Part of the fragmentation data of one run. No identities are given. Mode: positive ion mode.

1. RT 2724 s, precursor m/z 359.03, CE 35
> 268.14 8
> 269.06 17
> 270.05 26
> 270.93 8
> 287.97 5
> 323.03 5
> 326.93 10
> 340.36 16
> 341.07 100
> 342.12 4

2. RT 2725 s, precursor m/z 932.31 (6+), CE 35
> 758.71 53
> 780.41 50
> 862.55 52
> 887.03 49
> 900.49 80
> 902.77 60
> 909.69 58
> 913.59 89
> 914.49 100
> 918.36 71
> 963.76 51
> 1080.27 59
> 1144.69 55
> 1208.60 97

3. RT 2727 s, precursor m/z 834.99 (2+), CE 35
> 357.01 17
> 697.89 15
> 720.89 16
> 741.14 21
> 789.64 16
> 792.76 19
> 803.92 14
> 815.94 20
> 816.70 35
> 817.52 30
> 822.66 14
> 1242.92 100
> 1262.85 25
> 1370.83 16

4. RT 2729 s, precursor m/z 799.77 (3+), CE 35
> 560.29 14
> 659.34 16
> 757.08 100
> 757.72 20
> 772.41 32
> 813.79 42
> 870.00 68
> 870.68 15
> 885.46 27
> 919.64 92
> 920.26 36
> 976.34 60
> 1041.74 14
> 1085.35 36

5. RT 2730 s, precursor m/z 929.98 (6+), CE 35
> 758.45 100
> 858.85 45
> 882.43 49
> 907.15 90
> 915.32 51
> 918.08 42
> 943.47 50
> 960.82 65
> 1133.48 62
> 1138.65 77
> 1144.40 68
> 1182.19 45
> 1205.02 42
> 1205.76 78

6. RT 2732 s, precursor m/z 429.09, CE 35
> 318.98 5
> 341.03 100
> 358.15 7
> 358.91 6
> 411.12 7

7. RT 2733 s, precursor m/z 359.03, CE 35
> 265.13 5
> 268.02 5
> 269.06 18
> 270.00 19
> 271.13 10
> 288.09 4
> 327.01 8
> 330.87 4
> 341.04 100
> 342.12 7
> 343.06 5

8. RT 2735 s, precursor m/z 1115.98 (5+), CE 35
> 1056.43 59
> 1096.24 36
> 1097.99 47
> 1099.13 30
> 1099.98 85
> 1103.48 100
> 1171.62 30
> 1184.57 49
> 1209.38 33
> 1210.48 34
> 1224.68 42
> 1228.95 41
> 1257.58 33
> 1334.79 39

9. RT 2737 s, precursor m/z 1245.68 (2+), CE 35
> 755.53 4
> 967.63 9
> 1066.53 6
> 1067.16 10
> 1075.91 100
> 1132.20 6
> 1639.85 8
> 1640.91 4

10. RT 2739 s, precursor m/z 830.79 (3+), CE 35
> 341.22 16
> 457.32 20
> 755.62 8
> 762.52 15
> 812.53 9
> 813.42 9
> 854.53 11
> 868.56 7
> 961.26 26
> 1017.73 77
> 1066.81 7
> 1075.90 100
> 1099.39 8
> 1172.64 8

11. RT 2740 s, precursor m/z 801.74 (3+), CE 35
> 469.37 17
> 547.90 16
> 597.34 15
> 724.15 16
> 904.25 21
> 939.59 12
> 959.22 8
> 968.21 34
> 1041.39 11
> 1042.00 12
> 1106.25 8
> 1106.95 8
> 1115.36 100
> 1196.66 8

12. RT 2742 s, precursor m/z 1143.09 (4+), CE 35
> 932.76 31
> 951.30 25
> 959.36 68
> 1027.47 29
> 1045.88 26
> 1085.42 31
> 1130.20 25
> 1201.65 100
> 1202.60 28
> 1251.09 29
> 1259.34 25
> 1332.64 28
> 1438.01 47
> 1438.91 25

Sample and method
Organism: Homo sapiens
MS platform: Thermo LTQ XL
Study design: In-gel proteomic characterization of pooled exercise-induced sweat to deepen coverage of the sweat protein content. Pooled sweat was separated on two SDS-PAGE gels with different loading (peptide-based vs protein-based), and gel slices were analysed.
Run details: material: sweat; method: gel loaded with 2ug_Protein; fraction: gel slice G; treatment: exercise on treadmill; chromatography: Reversed phase; Easy-Spray PepMap 50µm x 150µm, 100Å, 2µm
Dataset: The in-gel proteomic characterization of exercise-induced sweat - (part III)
